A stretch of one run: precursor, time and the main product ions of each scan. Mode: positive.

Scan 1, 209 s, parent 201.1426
BEGIN PEAKS
69.041(4),
81.043(13),
97.075(8),
112.087(5),
114.103(100),
115.107(7),
128.039(3),
140.085(31),
140.121(6),
157.111(7),
183.132(8),
201.145(16)
END PEAKS

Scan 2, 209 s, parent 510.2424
BEGIN PEAKS
86.069(15),
317.125(14),
324.117(10),
374.152(35),
374.653(12),
388.146(15),
397.155(67),
397.652(19),
398.181(8),
405.268(10),
421.688(8),
430.694(66),
431.197(21),
431.699(8),
444.697(10),
445.186(8),
453.698(99),
454.201(45),
454.700(8),
464.347(18),
501.740(11),
510.243(100)
END PEAKS

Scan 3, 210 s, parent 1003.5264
BEGIN PEAKS
172.089(1),
510.233(1),
544.241(1),
564.059(1),
623.328(1),
624.311(1),
660.179(1),
709.360(1),
816.454(1),
890.447(2),
891.450(3),
1003.525(100)
END PEAKS

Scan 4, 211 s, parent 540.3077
BEGIN PEAKS
127.009(40),
155.090(10),
185.079(23),
186.089(20),
193.105(11),
269.173(9),
293.198(24),
399.233(22),
417.211(9),
419.235(11),
421.242(10),
434.207(11),
437.241(100),
438.242(34),
483.303(38),
484.308(10),
485.334(21),
494.295(25),
495.302(10),
496.314(81),
497.318(20),
498.332(40)
END PEAKS

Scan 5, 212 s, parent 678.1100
BEGIN PEAKS
137.037(7),
151.020(16),
152.997(26),
167.015(10),
195.011(9),
203.057(10),
323.036(10),
328.038(15),
340.035(31),
431.055(13),
449.066(23),
450.075(9),
459.061(11),
460.057(7),
466.072(42),
467.077(21),
476.056(24),
477.070(13),
484.084(15),
494.068(100),
495.073(37),
641.170(11)
END PEAKS

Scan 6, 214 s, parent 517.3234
BEGIN PEAKS
145.065(13),
157.080(30),
203.084(13),
249.150(19),
251.165(45),
267.161(25),
269.177(100),
270.181(26),
279.199(48),
280.202(16),
281.213(36),
297.210(18),
299.225(15),
309.210(12),
321.212(15),
339.224(14),
355.227(16),
407.287(15),
423.284(16),
425.297(14),
499.312(19),
517.323(67)
END PEAKS

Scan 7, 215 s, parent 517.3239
BEGIN PEAKS
145.066(17),
157.081(39),
171.098(13),
209.115(18),
223.132(15),
249.149(16),
251.165(45),
253.180(18),
267.162(22),
269.176(100),
270.181(25),
279.198(65),
281.214(34),
297.209(22),
309.208(13),
321.212(13),
337.210(20),
339.223(14),
355.229(16),
423.283(14),
499.311(15),
517.323(64)
END PEAKS

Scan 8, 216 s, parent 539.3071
BEGIN PEAKS
127.010(15),
137.036(6),
145.022(8),
185.079(12),
186.085(4),
419.233(4),
423.280(6),
424.285(3),
435.223(10),
436.228(4),
437.244(17),
438.240(5),
483.305(100),
484.310(28),
485.327(10),
494.302(23),
495.301(6),
496.314(18),
497.316(7),
537.296(4),
539.306(10)
END PEAKS

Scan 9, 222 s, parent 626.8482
BEGIN PEAKS
86.069(44),
132.079(43),
159.056(62),
172.052(28),
197.111(33),
215.123(28),
225.108(23),
228.119(26),
233.134(68),
272.148(79),
290.158(28),
351.159(42),
368.186(22),
385.237(43),
453.204(79),
454.208(22),
465.205(43),
493.200(62),
510.227(100),
511.229(28),
612.372(33),
623.316(44)
END PEAKS

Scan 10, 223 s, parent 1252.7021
BEGIN PEAKS
493.203(13),
510.227(57),
511.230(13),
595.321(13),
623.315(53),
624.318(17),
630.381(30),
680.340(32),
681.339(12),
720.334(16),
737.360(77),
738.366(31),
822.455(23),
850.447(100),
851.452(43),
963.532(42),
964.540(22),
1020.554(12),
1121.601(13),
1234.690(31),
1235.686(22),
1252.698(14)
END PEAKS

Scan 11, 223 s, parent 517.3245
BEGIN PEAKS
157.080(44),
161.076(16),
223.132(18),
247.130(15),
249.149(27),
251.166(56),
253.182(15),
265.144(21),
267.162(28),
269.177(100),
270.181(22),
279.198(48),
281.214(42),
297.211(22),
299.225(17),
321.208(17),
337.211(16),
339.224(16),
423.284(18),
425.299(15),
499.313(15),
517.325(78)
END PEAKS

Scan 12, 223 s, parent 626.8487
BEGIN PEAKS
86.069(26),
131.059(14),
132.080(24),
159.056(31),
172.052(16),
184.056(11),
197.109(22),
233.135(34),
272.148(38),
290.158(10),
351.159(19),
385.236(27),
396.180(10),
453.204(38),
454.207(10),
465.206(30),
493.205(29),
510.229(45),
623.031(27),
623.315(16),
624.033(100),
625.036(12)
END PEAKS

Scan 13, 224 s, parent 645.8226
BEGIN PEAKS
137.038(7),
310.023(12),
430.697(10),
487.731(6),
530.244(6),
538.758(9),
539.255(10),
545.275(9),
558.272(7),
558.774(8),
566.277(14),
580.266(8),
589.278(28),
589.778(23),
590.274(8),
592.286(11),
592.790(8),
623.811(7),
637.312(8),
643.185(6),
644.013(13),
645.821(100)
END PEAKS

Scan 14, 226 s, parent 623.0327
BEGIN PEAKS
281.088(6),
289.930(5),
331.944(7),
351.950(7),
393.962(15),
395.958(4),
413.970(7),
415.966(7),
455.980(14),
475.989(17),
477.986(30),
540.003(73),
541.009(7),
558.016(26),
623.032(100)
END PEAKS

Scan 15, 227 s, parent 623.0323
BEGIN PEAKS
274.923(4),
281.086(5),
289.933(5),
290.916(5),
331.944(9),
333.941(4),
351.950(8),
353.948(4),
393.963(19),
413.969(11),
415.965(9),
455.983(17),
457.982(5),
475.991(19),
477.984(37),
540.003(88),
541.007(10),
558.014(27),
559.021(4),
623.032(100)
END PEAKS

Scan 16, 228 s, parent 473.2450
BEGIN PEAKS
97.002(30),
97.074(10),
107.061(10),
111.056(12),
115.025(15),
121.078(10),
125.073(13),
149.113(8),
157.040(16),
163.128(100),
164.132(15),
181.140(77),
182.143(13),
193.043(16),
199.151(15),
209.138(9),
211.055(15),
227.149(28),
229.066(13),
245.160(42),
341.188(38),
342.191(8)
END PEAKS

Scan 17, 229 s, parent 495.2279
BEGIN PEAKS
134.995(1),
137.037(2),
151.040(4),
157.079(2),
184.054(2),
185.079(2),
227.128(2),
261.095(2),
304.252(2),
309.155(2),
315.158(2),
322.263(2),
339.169(33),
340.171(6),
365.183(1),
369.186(2),
381.180(6),
382.183(2),
408.195(2),
452.217(2),
493.210(13),
495.227(100)
END PEAKS

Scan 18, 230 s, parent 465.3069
BEGIN PEAKS
81.043(28),
107.062(25),
111.056(94),
121.078(23),
123.094(57),
157.080(21),
159.095(17),
169.083(17),
177.108(17),
183.099(24),
207.099(22),
239.132(18),
249.152(29),
251.163(30),
281.214(24),
293.159(17),
299.224(20),
327.196(43),
328.202(25),
355.227(21),
423.286(28),
465.308(100)
END PEAKS

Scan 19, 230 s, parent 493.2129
BEGIN PEAKS
112.026(15),
136.028(100),
137.034(10),
151.040(16),
229.104(5),
239.128(4),
247.078(5),
265.143(7),
267.148(9),
268.160(6),
304.258(7),
315.038(6),
322.264(4),
339.177(6),
349.220(5),
363.175(5),
381.181(29),
382.185(9),
491.219(5),
491.257(7),
491.313(5),
493.211(58)
END PEAKS

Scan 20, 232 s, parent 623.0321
BEGIN PEAKS
184.056(7),
289.931(6),
331.944(7),
351.954(6),
393.965(15),
413.970(9),
415.966(9),
455.983(11),
457.979(4),
475.990(16),
477.987(23),
478.980(4),
529.283(4),
540.005(81),
541.008(8),
558.014(22),
623.032(100)
END PEAKS

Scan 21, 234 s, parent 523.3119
BEGIN PEAKS
112.026(4),
269.176(4),
465.295(16),
466.299(3),
467.308(100),
468.313(33),
469.329(7),
480.325(4),
523.306(5)
END PEAKS

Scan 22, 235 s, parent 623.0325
BEGIN PEAKS
125.969(3),
289.931(5),
290.916(4),
331.943(10),
333.940(3),
351.953(7),
352.936(4),
353.947(5),
373.958(4),
393.963(17),
413.973(12),
415.966(9),
455.982(15),
457.979(5),
475.989(19),
477.985(30),
478.985(4),
529.281(8),
540.003(85),
541.008(10),
558.014(29),
623.031(100)
END PEAKS

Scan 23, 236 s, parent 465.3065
BEGIN PEAKS
121.078(13),
123.093(34),
149.111(11),
157.081(12),
161.112(33),
169.081(9),
175.130(9),
183.099(12),
197.116(11),
209.116(12),
211.131(17),
223.133(12),
249.150(14),
251.165(9),
267.161(20),
269.176(10),
321.210(11),
373.281(17),
391.292(61),
392.296(21),
409.303(19),
465.307(100)
END PEAKS

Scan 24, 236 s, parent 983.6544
BEGIN PEAKS
250.158(9),
251.165(4),
269.178(3),
389.277(11),
407.288(13),
408.295(4),
425.300(19),
426.302(6),
485.333(20),
486.337(6),
541.335(6),
927.652(100),
928.655(65),
929.658(20),
930.661(5),
983.653(49)
END PEAKS

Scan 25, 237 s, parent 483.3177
BEGIN PEAKS
111.056(100),
112.059(9),
123.093(12),
161.113(11),
209.117(8),
221.116(8),
223.133(10),
247.135(7),
249.150(17),
250.156(11),
251.165(15),
265.145(9),
267.161(22),
269.177(13),
389.276(8),
391.292(25),
392.295(8),
407.287(14),
408.293(9),
409.303(26),
465.307(7),
483.317(63)
END PEAKS

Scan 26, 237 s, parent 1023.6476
BEGIN PEAKS
465.301(5),
467.309(54),
468.312(14),
523.312(100),
524.317(33),
525.321(7)
END PEAKS

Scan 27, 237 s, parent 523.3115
BEGIN PEAKS
269.177(4),
465.296(4),
467.309(100),
468.316(36),
469.342(11),
523.312(6)
END PEAKS

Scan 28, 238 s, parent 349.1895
BEGIN PEAKS
93.044(10),
107.062(8),
109.043(4),
109.079(5),
119.062(9),
121.077(5),
133.079(6),
155.063(5),
157.078(7),
175.097(6),
183.097(4),
192.122(4),
219.162(7),
229.108(5),
239.166(5),
241.106(5),
250.155(4),
285.089(6),
287.186(5),
308.212(4),
331.182(7),
349.190(100)
END PEAKS

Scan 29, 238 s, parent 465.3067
BEGIN PEAKS
121.078(23),
123.093(47),
133.079(20),
145.080(18),
149.110(33),
159.097(19),
161.111(45),
183.099(19),
195.100(25),
197.117(19),
225.112(18),
239.129(18),
267.161(27),
269.175(31),
373.281(32),
389.275(20),
390.282(19),
391.292(91),
392.293(24),
409.303(60),
448.133(34),
465.307(100)
END PEAKS

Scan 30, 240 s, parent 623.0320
BEGIN PEAKS
289.931(6),
331.944(7),
351.950(6),
393.963(15),
413.972(10),
415.966(10),
455.982(15),
457.980(6),
475.989(16),
477.985(31),
478.983(5),
540.003(81),
541.005(9),
558.015(27),
623.031(100)
END PEAKS

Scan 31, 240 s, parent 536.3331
BEGIN PEAKS
104.081(15),
124.976(3),
184.055(100),
185.059(7),
483.303(6),
518.321(5),
536.332(19)
END PEAKS

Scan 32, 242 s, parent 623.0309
BEGIN PEAKS
289.932(5),
331.945(9),
351.952(8),
353.945(4),
393.963(14),
413.970(8),
415.966(11),
455.982(16),
457.981(5),
475.989(12),
477.984(27),
540.003(79),
541.007(8),
558.015(24),
623.031(100)
END PEAKS

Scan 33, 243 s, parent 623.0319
BEGIN PEAKS
289.932(6),
331.944(9),
351.952(5),
393.965(15),
413.970(11),
415.966(9),
455.983(12),
475.990(18),
477.986(29),
540.004(89),
541.008(13),
558.013(28),
623.032(100)
END PEAKS

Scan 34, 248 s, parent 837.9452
BEGIN PEAKS
86.069(2),
453.206(2),
510.228(2),
623.316(2),
698.866(2),
758.399(3),
758.899(3),
759.395(1),
772.396(2),
772.897(3),
781.403(7),
781.902(4),
782.402(2),
784.409(2),
784.914(1),
815.928(2),
816.438(2),
828.940(3),
829.439(5),
829.935(4),
830.442(2),
837.945(100)
END PEAKS

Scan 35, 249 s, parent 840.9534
BEGIN PEAKS
510.229(3),
758.400(3),
758.905(3),
781.403(7),
781.902(5),
828.943(4),
829.435(4),
829.937(4),
837.946(91),
838.446(100),
838.948(48),
839.451(19),
840.954(56)
END PEAKS

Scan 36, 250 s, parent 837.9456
BEGIN PEAKS
86.071(5),
333.193(26),
334.198(12),
335.209(40),
336.213(9),
337.169(7),
337.222(12),
453.211(9),
476.271(6),
493.245(5),
523.309(6),
575.499(6),
583.258(12),
584.249(8),
698.857(7),
758.388(6),
758.893(7),
781.399(11),
781.904(8),
828.952(6),
829.943(10),
837.945(100)
END PEAKS

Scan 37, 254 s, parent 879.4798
BEGIN PEAKS
86.069(33),
172.052(28),
190.064(35),
229.077(34),
247.090(28),
286.103(19),
304.115(82),
396.183(21),
417.204(48),
453.205(59),
465.206(21),
493.203(44),
510.228(100),
511.228(25),
595.320(20),
602.291(40),
623.315(57),
624.317(19),
680.340(24),
737.362(27),
772.398(30),
850.450(26)
END PEAKS

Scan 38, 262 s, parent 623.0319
BEGIN PEAKS
289.931(6),
329.950(4),
331.943(9),
351.952(6),
353.943(5),
393.962(16),
413.973(11),
415.966(13),
455.984(16),
457.978(5),
475.987(17),
477.985(35),
540.004(78),
541.005(8),
558.015(29),
559.015(4),
623.032(100)
END PEAKS

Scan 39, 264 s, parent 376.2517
BEGIN PEAKS
125.047(2),
126.033(1),
191.098(1),
208.127(4),
209.112(15),
210.096(2),
210.113(2),
218.113(7),
219.098(2),
274.177(2),
275.163(9),
276.166(1),
292.191(26),
293.175(17),
294.177(2),
302.175(28),
303.179(5),
358.241(3),
359.242(1),
376.252(100)
END PEAKS

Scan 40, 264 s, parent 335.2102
BEGIN PEAKS
82.046(6),
105.048(5),
109.076(13),
112.963(6),
119.062(7),
121.079(11),
131.062(6),
135.094(5),
145.079(6),
159.096(6),
160.094(5),
161.112(6),
170.052(5),
173.077(6),
173.114(10),
175.127(7),
185.119(6),
199.131(9),
269.184(10),
271.189(10),
333.195(100),
335.210(49)
END PEAKS

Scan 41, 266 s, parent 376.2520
BEGIN PEAKS
125.045(5),
126.032(3),
195.100(3),
208.129(7),
209.111(18),
210.105(3),
218.113(9),
219.099(3),
235.133(5),
249.150(7),
250.154(3),
251.164(3),
275.163(10),
276.169(5),
292.190(26),
293.176(14),
294.183(3),
302.039(3),
302.176(34),
303.177(9),
306.229(3),
376.253(100)
END PEAKS

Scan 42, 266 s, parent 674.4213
BEGIN PEAKS
186.051(5),
201.076(14),
202.082(4),
245.068(100),
246.074(22),
247.068(4)
END PEAKS

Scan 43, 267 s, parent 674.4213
BEGIN PEAKS
141.998(3),
186.052(6),
201.076(15),
202.082(5),
245.069(100),
246.073(21),
247.069(6)
END PEAKS

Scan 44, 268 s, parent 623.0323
BEGIN PEAKS
269.923(4),
289.932(4),
331.946(8),
333.940(4),
351.950(5),
393.962(16),
413.971(11),
415.964(7),
455.982(16),
457.975(4),
475.989(15),
477.984(27),
478.989(4),
540.003(87),
541.006(6),
558.015(23),
623.031(100)
END PEAKS

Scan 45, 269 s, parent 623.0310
BEGIN PEAKS
269.926(4),
287.933(5),
289.929(5),
290.915(5),
331.943(12),
333.940(5),
351.950(6),
353.949(5),
393.964(22),
413.971(13),
415.965(9),
455.983(15),
457.977(6),
475.988(21),
477.984(30),
478.980(3),
540.003(77),
541.006(11),
558.013(24),
559.015(4),
623.031(100)
END PEAKS

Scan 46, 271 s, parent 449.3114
BEGIN PEAKS
81.041(29),
123.094(87),
157.080(17),
183.100(15),
207.101(17),
234.125(25),
235.134(17),
247.135(22),
248.141(15),
249.150(100),
250.154(29),
263.130(14),
265.149(23),
267.162(35),
268.163(16),
269.178(32),
281.142(18),
359.267(17),
373.282(69),
392.300(21),
431.302(19),
449.313(85)
END PEAKS

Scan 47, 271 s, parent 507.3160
BEGIN PEAKS
123.093(58),
157.079(7),
211.137(6),
249.151(5),
250.164(4),
251.171(4),
253.183(4),
267.161(4),
269.176(5),
349.159(8),
373.278(4),
393.309(7),
410.331(5),
437.193(6),
438.194(3),
449.311(8),
450.316(4),
451.314(100),
452.316(42),
453.349(10),
467.326(5),
507.315(10)
END PEAKS

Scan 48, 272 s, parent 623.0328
BEGIN PEAKS
269.923(4),
289.933(7),
331.946(8),
333.195(4),
349.162(6),
351.953(6),
373.956(4),
393.963(14),
413.971(8),
415.966(9),
437.188(9),
455.982(16),
457.977(5),
475.988(19),
477.984(29),
478.983(4),
540.003(77),
541.009(8),
558.014(20),
623.032(100)
END PEAKS

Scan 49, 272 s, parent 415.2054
BEGIN PEAKS
91.027(4),
107.061(10),
119.062(100),
120.065(11),
135.058(15)
END PEAKS

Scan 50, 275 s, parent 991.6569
BEGIN PEAKS
451.313(34),
452.317(10),
485.333(5),
486.338(4),
487.321(6),
487.821(4),
507.316(100),
507.818(14),
508.320(29),
509.323(4),
525.327(11),
526.332(4),
991.657(5)
END PEAKS

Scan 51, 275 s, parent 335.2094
BEGIN PEAKS
81.042(12),
95.060(9),
97.965(8),
107.062(7),
117.047(5),
121.077(6),
131.063(5),
133.078(4),
135.093(8),
143.063(4),
147.095(5),
157.081(6),
165.035(100),
166.038(10),
173.111(5),
197.113(6),
217.058(7),
241.060(12),
259.069(19),
277.082(9),
333.192(11),
335.209(87)
END PEAKS

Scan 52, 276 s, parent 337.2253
BEGIN PEAKS
79.026(8),
81.042(19),
95.059(27),
105.046(6),
107.062(9),
109.077(11),
121.077(9),
128.996(8),
131.063(11),
137.079(9),
137.109(12),
145.079(9),
147.096(6),
154.102(7),
159.097(6),
172.115(14),
173.114(14),
187.098(7),
199.136(6),
279.215(11),
335.211(38),
337.225(100)
END PEAKS

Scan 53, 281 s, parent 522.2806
BEGIN PEAKS
83.055(6),
95.057(8),
107.061(8),
109.076(5),
121.078(5),
131.063(5),
133.077(9),
173.001(4),
175.127(4),
184.055(6),
255.131(4),
263.225(5),
293.200(4),
294.203(7),
337.091(4),
337.264(100),
338.269(23),
339.266(5),
349.172(4),
350.260(6),
463.286(4),
520.378(4)
END PEAKS

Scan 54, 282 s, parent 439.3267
BEGIN PEAKS
161.086(1),
173.088(12),
174.092(2),
187.104(1),
198.099(5),
199.103(2),
200.114(1),
211.105(1),
212.114(1),
213.122(5),
214.125(1),
269.188(2),
283.205(1),
323.202(1),
341.213(9),
342.216(3),
343.229(1),
421.319(1),
439.327(100)
END PEAKS

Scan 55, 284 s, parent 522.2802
BEGIN PEAKS
81.042(5),
88.012(11),
95.059(7),
98.959(10),
106.025(6),
109.076(6),
123.093(4),
154.989(15),
173.002(15),
245.211(4),
263.223(11),
337.264(100),
338.267(24),
339.270(3),
350.261(13)
END PEAKS

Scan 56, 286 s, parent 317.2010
BEGIN PEAKS
107.061(21),
133.078(24),
135.096(22),
145.080(22),
147.095(17),
149.075(96),
150.080(16),
155.066(16),
159.097(17),
161.113(14),
163.091(58),
169.082(15),
173.114(23),
187.095(15),
189.109(19),
197.115(33),
211.131(32),
215.127(41),
229.146(17),
253.182(51),
271.193(45),
317.201(100)
END PEAKS

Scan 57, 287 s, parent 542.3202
BEGIN PEAKS
86.072(12),
123.093(10),
146.961(100),
147.095(7),
184.055(60),
291.185(9),
309.199(10),
331.162(7),
337.263(42),
338.267(10),
359.242(7),
369.187(7),
381.306(24),
409.304(11),
410.309(8),
411.323(7),
473.187(8),
483.240(40),
484.254(9),
539.308(8),
540.355(10),
542.319(18)
END PEAKS

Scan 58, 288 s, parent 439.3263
BEGIN PEAKS
122.000(2),
123.093(2),
140.013(2),
173.112(1),
225.126(3),
226.132(1),
253.156(1),
281.186(1),
294.200(1),
295.205(1),
296.213(2),
299.248(2),
309.221(11),
310.223(2),
323.235(1),
341.207(2),
368.237(1),
424.307(5),
425.310(1),
437.183(3),
437.310(2),
439.326(100)
END PEAKS

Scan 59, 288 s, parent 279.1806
BEGIN PEAKS
81.043(13),
91.028(9),
93.043(22),
95.059(20),
102.900(12),
105.044(12),
107.060(17),
118.895(21),
119.061(8),
121.078(14),
135.095(7),
136.909(100),
142.059(6),
154.921(58),
172.931(30),
180.937(10),
190.944(15),
192.941(21),
210.949(27),
228.965(31),
246.980(6),
279.177(9)
END PEAKS

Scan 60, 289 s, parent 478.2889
BEGIN PEAKS
81.042(5),
95.059(6),
98.959(3),
107.060(4),
109.077(5),
121.077(3),
154.989(5),
173.002(3),
263.223(4),
306.268(19),
307.272(4),
337.264(100),
338.268(25)
END PEAKS

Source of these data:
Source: Battarrea phalloides
MS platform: impact HD
Run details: setting: wild collected, mushroom festival, rural; extract: methanol; material: mushroom fruiting body tissue
Study: Mount Pisgah Mushrooms 2019 Samples
